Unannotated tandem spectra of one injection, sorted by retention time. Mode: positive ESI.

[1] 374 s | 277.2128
# Peak m/z	I (%)
136.073	6.9
216.974	8.5
230.893	6.9
237.010	8.7
275.077	11.7
275.194	12.5
275.279	12.5
277.210	100.0

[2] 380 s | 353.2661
# Peak m/z	I (%)
169.088	16.6
325.067	14.0
351.251	20.8
353.263	100.0

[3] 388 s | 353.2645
# Peak m/z	I (%)
117.080	3.5
142.945	1.9
155.916	1.9
165.081	2.4
171.036	2.7
213.114	1.5
230.120	2.8
232.143	3.8
293.207	2.7
306.141	2.6
307.069	2.4
331.306	8.9
333.278	2.7
337.279	1.7
349.318	3.0
351.224	3.9
351.248	7.0
353.263	100.0

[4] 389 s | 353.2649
# Peak m/z	I (%)
142.919	3.8
142.949	4.3
157.092	5.4
158.094	3.7
182.907	3.7
187.106	2.9
235.077	3.6
241.136	3.9
293.200	2.1
300.855	4.2
308.145	4.4
315.196	4.4
331.303	5.0
333.279	3.0
347.164	2.5
351.217	2.8
351.253	8.6
353.267	100.0

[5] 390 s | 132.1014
# Peak m/z	I (%)
86.078	14.4
86.096	50.1
114.036	17.7
132.099	100.0

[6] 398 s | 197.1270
# Peak m/z	I (%)
154.078	5.4
155.077	10.5
172.978	6.4
173.044	5.4
174.974	4.7
197.123	100.0

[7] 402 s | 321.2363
# Peak m/z	I (%)
98.983	3.7
118.092	8.5
193.118	16.3
263.206	9.3
319.264	2.9
321.234	100.0

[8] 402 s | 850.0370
# Peak m/z	I (%)
187.948	9.1
228.901	14.2
292.189	8.4
322.912	9.5
351.980	13.2
411.881	12.6
451.956	8.4
486.072	8.8
499.831	10.3
543.956	13.8
675.936	11.1
675.969	16.5
676.981	9.3
694.989	8.4
807.624	9.5
808.004	100.0
809.004	17.3
847.424	8.8

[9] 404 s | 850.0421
# Peak m/z	I (%)
228.974	13.6
236.952	13.6
247.000	12.5
319.936	14.1
371.156	13.6
390.073	14.1
409.708	12.0
413.159	12.8
472.728	14.4
617.149	16.5
675.957	20.0
679.549	12.8
808.013	100.0
808.818	13.6
808.917	11.5
809.998	12.5
847.599	15.7
850.054	74.7

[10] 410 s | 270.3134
# Peak m/z	I (%)
260.025	12.0
270.312	100.0

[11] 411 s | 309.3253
# Peak m/z	I (%)
164.142	63.6
221.027	37.9
253.099	66.2
307.225	100.0
307.299	74.4

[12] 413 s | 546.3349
# Peak m/z	I (%)
142.947	7.4
248.111	3.7
263.040	32.6
272.085	3.7
305.247	5.4
319.070	3.7
319.108	26.5
332.949	3.6
375.128	5.3
375.173	100.0
376.170	10.4
431.232	24.4
432.213	15.5
459.260	4.0
487.294	74.0
488.236	4.4
488.307	19.1
489.303	11.8

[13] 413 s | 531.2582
# Peak m/z	I (%)
138.906	12.9
247.927	16.2
298.136	24.0
300.812	18.8
301.094	15.1
308.995	13.3
319.112	14.0
320.073	16.6
321.241	15.5
343.234	13.3
375.175	32.5
376.182	21.4
432.234	28.8
433.230	13.6
487.309	23.6
488.305	26.6
489.265	25.8
531.264	100.0

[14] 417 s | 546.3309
# Peak m/z	I (%)
256.833	10.2
263.052	53.7
319.105	41.0
320.111	22.5
353.276	11.1
375.174	100.0
376.163	29.0
377.099	9.6
377.178	12.3
425.291	8.6
431.231	19.1
487.218	11.7
487.297	48.1
488.262	18.8
488.297	38.3
490.281	20.4
493.116	13.9
505.266	8.6

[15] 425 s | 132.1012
# Peak m/z	I (%)
86.098	91.0
132.100	100.0

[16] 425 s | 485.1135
# Peak m/z	I (%)
80.950	9.9
211.148	12.1
227.044	9.2
301.070	14.4
319.104	16.8
321.036	9.9
375.161	5.4
391.366	13.6
425.292	6.9
426.273	8.2
449.273	12.4
451.299	13.9
452.305	17.1
468.361	11.9
483.258	5.9
485.119	100.0

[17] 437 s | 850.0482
# Peak m/z	I (%)
175.980	13.6
211.139	12.6
212.909	13.6
235.122	12.6
248.903	15.8
308.862	10.7
339.163	10.9
339.938	11.4
347.148	11.2
445.162	16.1
543.957	24.8
553.979	14.1
640.102	13.6
675.991	25.0
807.855	17.3
808.005	100.0
808.956	16.3
850.045	36.3

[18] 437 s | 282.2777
# Peak m/z	I (%)
80.945	11.5
82.948	9.5
114.086	11.4
121.091	11.0
128.083	9.5
142.981	4.5
153.112	3.7
164.918	6.7
165.152	7.4
167.101	10.8
177.159	11.0
183.175	4.3
184.884	5.4
243.227	12.1
247.234	14.0
265.233	8.8
280.161	6.1
282.275	100.0

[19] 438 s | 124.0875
# Peak m/z	I (%)
116.968	8.6
124.085	100.0

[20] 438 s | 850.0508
# Peak m/z	I (%)
246.925	19.8
275.927	17.5
297.108	22.1
320.716	22.1
328.952	20.8
343.223	29.7
347.902	15.5
431.956	22.1
461.191	15.2
513.284	12.9
543.805	16.2
548.595	14.9
675.974	27.4
807.995	100.0
808.880	13.2
808.982	25.4
810.007	14.9
850.055	48.2

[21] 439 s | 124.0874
# Peak m/z	I (%)
123.094	13.9
123.968	8.4
124.034	10.4
124.083	100.0

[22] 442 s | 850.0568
# Peak m/z	I (%)
200.142	17.6
236.937	16.3
240.135	14.6
246.993	11.1
319.934	18.1
361.182	10.6
381.144	12.6
539.165	11.1
543.969	10.6
554.034	16.3
675.974	19.1
791.262	11.6
807.895	24.4
807.954	33.2
808.004	100.0
808.968	11.8
809.021	10.3
850.053	59.0

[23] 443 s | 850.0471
# Peak m/z	I (%)
199.049	16.2
216.957	8.4
256.823	9.1
261.110	12.3
262.958	8.1
403.860	8.8
405.195	8.1
414.957	11.8
428.953	12.8
431.942	11.5
675.978	8.8
677.915	7.9
678.824	9.1
713.479	13.8
807.933	13.5
807.997	100.0
808.996	12.5
850.050	16.2

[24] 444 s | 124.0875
# Peak m/z	I (%)
123.075	10.3
123.093	9.0
123.945	14.4
124.028	7.6
124.085	100.0

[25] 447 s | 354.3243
# Peak m/z	I (%)
128.104	31.2
131.087	25.6
157.160	37.7
160.940	25.6
179.135	39.7
193.153	35.2
198.191	28.1
210.220	33.7
212.197	27.7
289.890	25.6
302.281	37.7
315.297	27.7
319.308	26.6
328.105	28.1
331.299	100.0
339.282	34.2
349.240	34.7
352.324	26.6

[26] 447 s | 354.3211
# Peak m/z	I (%)
95.020	32.4
108.089	17.8
121.084	18.9
147.085	18.2
181.192	16.7
203.182	18.5
216.919	23.5
231.148	19.6
264.848	23.5
294.195	21.4
294.248	17.4
313.201	17.4
319.305	27.8
331.297	100.0
332.299	18.9
336.272	36.6
352.249	15.7
354.316	80.1

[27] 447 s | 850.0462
# Peak m/z	I (%)
212.988	15.8
254.217	19.4
293.180	14.6
415.711	16.4
429.235	22.4
530.973	15.1
543.886	23.0
564.990	14.8
585.004	12.1
675.971	13.9
676.004	14.8
693.991	12.1
807.884	18.2
807.918	17.0
808.000	100.0
808.528	17.6
809.018	46.1
850.044	30.6

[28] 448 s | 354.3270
# Peak m/z	I (%)
112.984	16.7
131.088	20.1
193.161	21.9
197.153	17.4
222.051	22.6
223.862	12.5
229.155	14.6
231.132	20.1
313.299	27.4
331.302	100.0
332.307	10.1
333.302	17.0
335.301	15.3
336.333	16.7
349.304	9.4
354.329	30.9

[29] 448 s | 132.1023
# Peak m/z	I (%)
132.081	18.6
132.101	100.0

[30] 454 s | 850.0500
# Peak m/z	I (%)
217.978	8.1
234.072	7.3
234.115	9.6
256.975	10.1
319.964	7.1
352.831	8.3
388.987	8.9
391.933	8.8
507.271	7.8
593.019	7.3
607.245	8.4
627.967	9.3
655.984	14.7
757.183	8.8
808.001	100.0
808.155	7.3
808.998	7.8
850.050	16.2

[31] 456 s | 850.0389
# Peak m/z	I (%)
175.960	25.1
195.075	30.3
256.966	23.9
270.119	22.3
285.801	19.5
319.934	30.3
449.742	24.7
518.901	19.5
531.114	16.7
551.179	25.5
644.258	15.9
677.997	28.7
693.973	19.5
805.508	17.5
807.998	100.0
809.005	35.9
813.380	19.9
833.465	21.9

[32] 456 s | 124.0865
# Peak m/z	I (%)
123.092	11.0
124.023	6.5
124.061	12.8
124.086	100.0
124.141	3.8

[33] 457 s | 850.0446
# Peak m/z	I (%)
120.075	13.3
214.904	11.6
241.969	14.5
273.121	11.3
297.914	12.8
321.932	10.3
374.906	9.9
410.022	12.6
433.316	11.3
451.957	16.5
524.927	8.9
675.926	20.7
675.972	11.6
678.042	11.3
695.984	9.4
807.862	9.4
808.001	100.0
810.004	15.0

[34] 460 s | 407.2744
# Peak m/z	I (%)
195.127	4.1
319.116	7.2
333.255	6.3
347.292	8.9
405.323	10.9
407.276	100.0

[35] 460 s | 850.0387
# Peak m/z	I (%)
198.081	16.0
228.905	17.5
292.918	14.9
406.302	15.3
430.673	15.3
456.901	24.3
491.371	14.2
520.270	21.3
563.932	17.5
647.234	17.5
675.967	23.1
695.865	14.6
763.460	14.9
807.761	26.9
807.938	47.8
807.991	100.0
808.949	35.8
809.002	32.8

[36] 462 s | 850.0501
# Peak m/z	I (%)
164.932	21.1
236.959	15.5
348.972	17.5
359.969	15.1
360.873	19.9
361.053	23.5
410.108	21.5
422.772	16.7
432.914	19.1
451.950	15.9
485.391	18.7
515.973	16.3
543.943	25.9
560.137	17.1
808.010	100.0
809.001	43.0
809.974	17.5
850.051	37.8

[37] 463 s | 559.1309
# Peak m/z	I (%)
101.062	15.7
185.056	14.9
229.156	8.5
267.979	16.0
292.236	11.3
292.261	10.7
293.278	13.2
298.804	13.2
301.062	13.2
327.827	10.7
372.099	17.1
373.021	13.0
373.123	13.5
374.096	12.4
483.364	8.8
526.811	12.7
538.247	10.7
559.137	100.0

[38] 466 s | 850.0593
# Peak m/z	I (%)
203.118	13.4
254.971	11.8
352.842	15.2
391.937	10.5
490.227	13.6
491.251	14.2
491.997	11.3
492.969	10.8
504.965	10.2
583.948	11.3
635.960	10.5
655.944	12.9
735.471	14.2
807.911	21.0
808.004	100.0
808.998	34.9
847.719	10.0
850.058	53.3

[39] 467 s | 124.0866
# Peak m/z	I (%)
116.967	3.6
124.086	100.0

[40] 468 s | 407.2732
# Peak m/z	I (%)
211.041	10.8
349.177	12.3
361.314	11.4
403.191	10.8
405.166	10.2
405.252	16.4
407.279	100.0

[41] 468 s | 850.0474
# Peak m/z	I (%)
175.993	16.8
220.955	11.8
228.909	10.3
233.979	14.4
239.127	11.2
245.058	9.0
247.926	10.8
354.282	11.6
358.943	12.3
411.949	10.3
433.288	9.9
583.979	10.1
655.339	12.7
655.987	10.8
693.979	10.8
807.999	100.0
808.634	9.9
850.048	27.1

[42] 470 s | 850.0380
# Peak m/z	I (%)
105.067	20.7
176.000	31.0
188.961	15.3
250.877	23.8
254.954	33.7
257.953	18.8
265.107	23.8
265.995	20.7
267.998	24.9
381.178	18.4
493.308	21.8
543.929	17.6
790.089	21.5
808.007	100.0
808.941	15.3
809.002	60.5
847.506	14.9
850.039	55.2

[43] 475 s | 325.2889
# Peak m/z	I (%)
190.069	4.7
265.247	14.3
283.170	19.0
325.285	100.0

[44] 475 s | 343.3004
# Peak m/z	I (%)
97.106	13.9
171.060	7.6
227.198	6.1
244.084	7.0
254.068	9.1
325.231	8.2
325.293	100.0
326.256	7.6
326.290	29.7
327.304	24.6
341.156	4.0
341.266	12.2
341.299	20.6

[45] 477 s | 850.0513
# Peak m/z	I (%)
171.058	14.1
219.143	16.8
236.966	13.3
255.021	12.5
278.834	14.9
342.125	10.6
357.914	12.8
381.288	12.8
423.327	12.2
441.264	11.2
552.003	10.9
566.272	16.8
635.940	12.2
653.776	11.7
655.930	15.2
808.008	100.0
810.971	13.6
850.057	38.8

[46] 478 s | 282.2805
# Peak m/z	I (%)
194.114	6.3
231.069	8.7
264.255	9.1
265.270	11.7
282.279	100.0

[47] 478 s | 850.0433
# Peak m/z	I (%)
230.922	19.5
236.922	24.5
247.988	28.2
269.136	22.3
359.935	20.5
365.699	22.3
382.268	18.2
411.941	16.8
412.925	23.2
480.012	21.8
490.672	17.3
543.969	58.2
807.872	20.5
807.951	35.0
808.014	66.8
809.001	26.4
814.453	19.5
850.048	100.0

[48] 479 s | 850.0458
# Peak m/z	I (%)
270.945	16.8
297.792	15.8
300.969	23.6
355.028	12.7
355.961	21.6
418.981	13.0
511.370	16.8
515.115	15.1
543.838	14.4
591.978	15.8
638.085	14.4
807.899	20.2
808.007	100.0
809.000	31.2
810.057	14.4
847.599	13.0
848.415	13.0
850.058	50.0

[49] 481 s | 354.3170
# Peak m/z	I (%)
95.016	18.3
97.044	26.3
117.067	23.9
120.082	13.1
121.067	17.3
127.089	14.5
161.097	19.4
184.167	7.3
230.132	13.5
231.121	18.3
293.133	12.1
313.291	19.7
315.280	15.9
331.259	18.3
331.304	100.0
332.308	30.8
350.311	11.8
354.315	51.6

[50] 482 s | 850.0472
# Peak m/z	I (%)
164.029	19.0
236.966	15.2
256.972	20.3
285.821	17.9
339.940	13.8
367.348	12.4
454.922	13.1
473.243	12.4
492.882	14.5
523.946	22.1
655.945	15.9
675.967	22.4
702.390	12.1
769.598	15.9
807.851	12.8
808.002	100.0
809.005	13.5
850.057	37.9

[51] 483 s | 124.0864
# Peak m/z	I (%)
124.087	100.0

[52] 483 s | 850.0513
# Peak m/z	I (%)
245.940	27.2
263.215	20.1
284.811	26.0
299.920	19.3
368.970	20.1
373.925	24.7
411.950	23.9
439.275	23.9
461.970	20.9
543.956	20.5
566.879	24.3
589.240	17.6
657.071	18.0
675.925	23.0
675.989	18.0
807.882	18.0
808.001	100.0
850.039	79.9

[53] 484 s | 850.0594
# Peak m/z	I (%)
175.995	12.8
237.167	15.6
238.960	15.6
267.019	14.2
295.229	12.2
339.886	13.9
342.925	14.8
347.974	14.2
359.940	12.2
360.917	15.4
397.030	15.9
495.974	14.2
583.957	13.9
675.724	15.6
714.878	13.6
807.994	100.0
809.015	19.4
850.054	36.2

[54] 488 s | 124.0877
# Peak m/z	I (%)
123.094	11.2
124.037	4.9
124.085	100.0

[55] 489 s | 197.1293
# Peak m/z	I (%)
180.111	8.7
197.129	100.0

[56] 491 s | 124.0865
# Peak m/z	I (%)
123.088	11.2
123.953	12.2
124.034	4.3
124.085	100.0

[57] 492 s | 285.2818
# Peak m/z	I (%)
103.072	17.5
139.096	12.7
191.183	10.4
249.255	18.3
256.894	21.9
283.275	13.9
285.279	100.0

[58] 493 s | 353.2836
# Peak m/z	I (%)
99.062	92.7
117.092	90.9
125.881	43.6
222.053	63.6
293.142	100.0
313.276	61.8
332.306	56.4
351.110	49.1
351.190	92.7
351.287	54.5

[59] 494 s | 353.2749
# Peak m/z	I (%)
85.045	51.7
111.118	28.6
113.076	23.1
142.873	34.0
222.965	15.0
223.838	32.7
239.219	11.6
265.107	27.2
291.192	46.9
304.162	32.0
326.911	44.9
331.257	38.8
331.306	100.0
351.254	16.3

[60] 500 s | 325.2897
# Peak m/z	I (%)
115.044	4.3
167.172	2.1
240.901	4.1
255.849	3.5
267.252	7.1
285.280	9.7
323.309	4.3
325.292	100.0

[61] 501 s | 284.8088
# Peak m/z	I (%)
169.092	41.0
171.012	100.0
198.865	72.1

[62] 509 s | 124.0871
# Peak m/z	I (%)
83.005	4.5
124.087	100.0

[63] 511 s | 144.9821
# Peak m/z	I (%)
103.962	9.9
113.925	8.5
121.944	9.4
121.965	100.0
122.966	17.9
131.964	16.0
144.985	97.9

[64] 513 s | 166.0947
# Peak m/z	I (%)
120.071	8.0
124.090	23.1
125.077	15.0
166.094	100.0

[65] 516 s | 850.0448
# Peak m/z	I (%)
289.944	10.8
299.926	9.1
324.932	9.7
339.940	11.4
399.987	9.7
456.078	8.9
491.736	13.4
500.987	10.2
505.211	10.6
519.359	11.0
543.960	12.1
594.871	10.4
675.979	14.7
695.996	17.1
805.518	11.2
807.997	100.0
808.935	9.3
808.992	10.6

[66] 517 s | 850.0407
# Peak m/z	I (%)
115.047	14.1
227.900	16.1
245.937	20.8
298.917	18.8
320.912	19.8
340.875	24.5
342.159	17.4
426.198	14.1
471.966	14.8
475.181	14.8
655.980	14.4
675.969	24.8
713.711	14.1
807.915	20.5
808.003	100.0
808.807	14.8
809.006	54.3
850.046	48.0

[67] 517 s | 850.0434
# Peak m/z	I (%)
175.139	14.6
188.012	11.1
227.927	8.6
261.958	9.3
271.169	9.1
286.839	11.5
319.919	20.6
411.937	8.9
414.220	9.3
474.009	8.9
509.447	10.2
523.953	12.4
609.353	10.0
675.986	21.7
680.767	10.9
808.000	100.0
808.999	13.5
809.992	15.1

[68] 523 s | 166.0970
# Peak m/z	I (%)
124.086	59.7
166.094	100.0

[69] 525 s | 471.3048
# Peak m/z	I (%)
123.040	9.1
133.090	8.4
162.889	4.7
233.129	9.2
239.096	10.7
249.068	9.4
262.830	9.4
353.163	5.7
411.193	5.8
468.237	8.1
469.392	3.7
471.306	100.0

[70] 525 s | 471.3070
# Peak m/z	I (%)
98.101	18.8
192.897	16.7
249.973	13.6
262.824	10.6
272.940	17.3
294.120	9.1
300.832	13.0
302.850	11.2
342.742	13.9
469.254	19.7
471.309	100.0

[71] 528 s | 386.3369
# Peak m/z	I (%)
105.069	15.8
117.949	13.4
128.109	24.5
184.115	14.6
190.897	37.0
208.910	12.4
225.043	8.1
237.102	25.8
240.274	10.9
301.178	9.3
338.354	4.3
386.343	100.0

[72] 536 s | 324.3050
# Peak m/z	I (%)
93.038	16.5
125.133	19.4
133.108	18.1
137.097	22.6
217.198	18.9
227.197	19.4
231.213	25.8
281.264	19.4
284.272	10.9
284.822	16.9
294.005	15.7
301.227	21.0
301.292	100.0
302.223	18.9
302.246	24.6
302.304	21.4
303.117	6.9
303.288	16.1

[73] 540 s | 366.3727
# Peak m/z	I (%)
175.131	78.0
179.914	50.7
180.170	32.9
196.867	63.0
198.120	76.7
205.196	23.3
209.177	60.3
225.075	100.0
251.082	45.2
251.136	80.9
252.101	34.2
264.992	65.7
305.113	43.8
309.290	67.1
318.868	42.5
349.343	38.4

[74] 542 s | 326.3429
# Peak m/z	I (%)
98.989	72.0
112.102	70.7
139.114	100.0
213.132	70.7
214.098	50.6
263.895	44.0
268.869	58.6
289.137	34.7
303.921	34.7
324.149	69.3

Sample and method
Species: Staphylococcus epidermidis
MS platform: maXis
Preparation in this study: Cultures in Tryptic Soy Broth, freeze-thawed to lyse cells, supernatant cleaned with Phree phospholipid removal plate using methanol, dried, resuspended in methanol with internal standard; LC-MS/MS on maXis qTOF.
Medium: Tryptic Soy Broth
Setting: healthy human skin isolate
Extract: methanol
Material: bacterial culture supernatant extract
Dataset: Staphylococcus healthy skin isolates
Accession: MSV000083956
